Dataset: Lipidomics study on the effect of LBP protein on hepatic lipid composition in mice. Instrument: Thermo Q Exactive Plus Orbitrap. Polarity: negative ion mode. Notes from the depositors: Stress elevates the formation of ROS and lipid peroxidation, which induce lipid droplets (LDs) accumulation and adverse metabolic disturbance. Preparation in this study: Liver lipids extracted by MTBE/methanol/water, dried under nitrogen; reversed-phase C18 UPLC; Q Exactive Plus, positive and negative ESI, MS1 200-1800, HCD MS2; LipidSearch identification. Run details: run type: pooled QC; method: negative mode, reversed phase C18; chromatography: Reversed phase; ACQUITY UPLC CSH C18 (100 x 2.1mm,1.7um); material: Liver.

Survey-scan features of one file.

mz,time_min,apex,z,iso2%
795.274,2.19,1.0e6,1,-
524.336,2.19,1.0e6,-,-
390.268,2.19,8.9e5,-,-
281.249,2.19,7.5e5,-,-
578.220,2.19,7.4e5,-,-
375.127,2.19,7.3e5,1,-
722.363,2.19,5.1e5,1,-
729.492,2.19,2.9e5,-,-
501.194,2.19,2.9e5,-,-
514.284,2.19,2.6e5,-,-
437.248,2.19,2.5e5,-,-
664.421,2.19,1.9e5,-,-
478.326,2.22,6.3e5,-,-
384.257,2.22,5.1e5,1,-
489.278,2.22,3.3e5,-,-
400.286,2.22,1.7e5,-,-
658.359,2.22,1.7e5,-,-
319.228,2.24,1.1e6,1,-
546.282,2.24,1.0e6,1,-
705.490,2.24,5.6e5,1,-
953.563,2.24,2.4e5,-,-
608.253,2.24,2.2e5,-,-
979.578,2.24,2.0e5,-,-
614.270,2.24,2.0e5,-,-
562.255,2.24,1.8e5,-,-
378.150,2.24,1.4e5,-,-
704.494,2.24,1.3e5,-,-
450.194,2.24,1.2e5,-,-
297.234,2.26,9.5e4,-,-
475.288,2.29,4.6e5,-,-
325.111,2.29,1.8e5,-,-
477.195,2.29,1.4e5,-,-
368.280,2.31,1.4e6,1,-
526.351,2.31,1.1e6,1,-
681.492,2.31,4.2e5,1,-
494.326,2.31,3.5e5,-,-
508.304,2.31,2.8e5,-,-
701.427,2.31,2.4e5,1,-
321.243,2.31,2.3e5,-,-
550.351,2.31,1.6e5,-,-
257.212,2.31,1.5e5,-,-
459.118,2.31,1.3e5,-,-
434.273,2.33,1.3e6,1,-
418.296,2.33,1.3e6,1,-
657.492,2.33,1.0e6,1,-
655.422,2.33,5.1e5,1,-
325.217,2.33,3.1e5,1,-
656.496,2.33,2.4e5,-,-
424.286,2.33,1.8e5,-,-
680.494,2.33,1.3e5,-,-
427.267,2.33,1.2e5,-,-
653.406,2.33,1.2e5,-,-
361.133,2.33,1.2e5,-,-
622.334,2.33,1.2e5,-,-
961.627,2.33,1.1e5,-,-
739.534,2.33,1.0e5,-,-
450.291,2.35,7.0e5,-,-
399.275,2.35,1.9e5,-,-
537.326,2.35,1.6e5,-,-
691.399,2.35,1.5e5,1,-
488.165,2.35,1.2e5,-,-
538.315,2.35,9.1e4,-,-
351.127,2.38,1.1e6,1,-
552.367,2.38,1.1e6,1,-
425.142,2.38,3.3e5,1,-
498.193,2.38,2.9e5,1,-
396.125,2.38,2.7e5,-,-
352.129,2.38,2.3e5,-,-
504.272,2.38,2.0e5,-,-
311.223,2.38,1.1e5,-,-
469.190,2.38,9.9e4,-,-
571.331,2.38,9.3e4,-,-
452.188,2.40,1.5e6,-,-
356.281,2.40,8.1e5,1,-
580.363,2.40,4.1e5,1,-
389.246,2.40,2.3e5,1,-
806.465,2.40,1.5e5,1,-
596.358,2.40,1.2e5,-,-
414.301,2.40,1.2e5,-,-
451.200,2.40,1.2e5,-,-
541.316,2.42,9.1e5,1,10
436.192,2.42,3.9e5,1,-
251.201,2.42,1.1e5,-,-
326.155,2.42,9.7e4,-,-
426.302,2.44,6.1e5,1,-
364.286,2.44,4.2e5,1,-
633.491,2.44,2.3e5,1,-
409.278,2.44,1.6e5,-,-
460.289,2.44,1.5e5,-,-
438.300,2.44,1.4e5,1,-
362.155,2.44,1.1e5,-,-
444.312,2.47,1.3e6,1,6
715.533,2.47,1.0e6,1,13
382.296,2.47,8.0e5,1,-
399.148,2.47,5.0e5,1,-
508.213,2.47,4.9e5,1,-
265.148,2.47,4.0e5,1,-
417.137,2.47,3.6e5,1,-
488.150,2.47,3.4e5,1,-
534.281,2.47,2.6e5,1,-
714.537,2.47,2.3e5,-,-
533.326,2.47,2.2e5,-,-
754.412,2.47,1.7e5,1,-
652.344,2.47,1.7e5,1,-
695.434,2.47,1.6e5,-,-
783.521,2.47,1.6e5,-,-
380.242,2.47,1.4e5,-,-
388.286,2.47,1.3e5,-,-
779.550,2.47,1.1e5,-,-
208.065,2.47,1.1e5,-,-
618.396,2.47,1.1e5,-,-
772.458,2.47,9.8e4,-,-
523.298,2.47,9.2e4,-,-
461.273,2.47,9.2e4,-,-
449.148,2.47,8.9e4,-,-
647.305,2.47,8.9e4,-,-
275.086,2.47,8.9e4,-,-
530.285,2.47,8.7e4,-,-
439.141,2.47,8.4e4,-,-
702.360,2.49,1.1e6,1,17
446.140,2.49,1.0e6,1,9
430.145,2.49,2.5e5,1,-
686.364,2.49,2.4e5,1,-
390.301,2.49,1.5e5,1,-
436.111,2.49,1.4e5,-,-
369.204,2.49,1.1e5,-,-
420.117,2.49,8.6e4,-,-
386.237,2.49,8.5e4,-,-
563.347,2.49,8.3e4,-,-
492.309,2.51,7.0e5,1,-
495.314,2.51,9.3e4,-,-
694.431,2.53,4.0e5,-,-
429.108,2.55,8.2e5,1,18
464.315,2.55,2.0e5,-,-
723.336,2.55,1.2e5,-,-
242.943,2.55,9.1e4,-,-
678.360,2.57,7.3e5,1,18
352.171,2.57,1.5e5,-,-
673.320,2.57,1.0e5,-,-
235.926,2.57,1.0e5,-,-
396.161,2.57,9.8e4,-,-
658.510,2.57,8.0e4,-,-
400.286,2.60,6.2e5,1,-
659.507,2.60,3.2e5,1,-
662.366,2.60,2.5e5,1,-
347.259,2.60,2.3e5,1,-
279.039,2.60,1.4e5,-,-
412.111,2.60,9.4e4,-,-
802.561,2.60,8.8e4,-,-
422.140,2.62,1.5e6,1,-
402.301,2.62,7.0e5,1,-
375.148,2.62,4.0e5,1,-
489.309,2.62,4.0e5,1,-
559.341,2.62,3.4e5,1,-
609.359,2.62,2.5e5,1,-
611.372,2.62,2.0e5,-,-
399.254,2.62,2.0e5,-,-
406.257,2.62,1.5e5,-,-
397.344,2.62,1.3e5,-,-
488.314,2.62,1.2e5,-,-
636.387,2.62,1.2e5,-,-
459.296,2.62,1.2e5,-,-
396.116,2.62,1.1e5,-,-
477.305,2.62,9.9e4,-,-
479.280,2.62,9.9e4,-,-
475.113,2.62,9.2e4,-,-
591.337,2.62,8.8e4,-,-
397.168,2.62,8.7e4,-,-
638.365,2.64,5.5e5,1,20
497.396,2.64,2.8e5,1,-
365.231,2.64,2.7e5,-,-
472.364,2.64,1.7e5,-,-
478.167,2.64,1.3e5,-,-
403.281,2.64,1.3e5,-,-
772.326,2.64,1.3e5,-,-
380.166,2.64,1.2e5,-,-
513.337,2.64,1.2e5,-,-
428.317,2.64,1.1e5,-,-
277.217,2.67,1.5e6,1,-
642.362,2.67,4.9e5,1,-
464.150,2.67,4.7e5,1,-
698.320,2.67,4.4e5,1,-
406.145,2.67,3.8e5,1,-
485.327,2.67,3.7e5,1,-
393.138,2.67,2.3e5,1,-
766.308,2.67,1.4e5,-,-
622.373,2.67,9.4e4,-,-
394.257,2.69,3.3e5,1,-
339.233,2.69,2.7e5,1,-
633.492,2.69,1.7e5,-,-
1063.696,2.69,1.5e5,-,-
419.257,2.69,1.1e5,-,-
243.196,2.69,1.0e5,-,-
704.375,2.71,4.7e5,-,-
558.333,2.71,4.4e5,-,-
497.331,2.71,1.4e5,-,-
556.341,2.71,8.6e4,-,-
1615.089,2.73,3.6e5,1,-
568.119,2.73,3.2e5,-,-
461.312,2.73,2.1e5,-,-
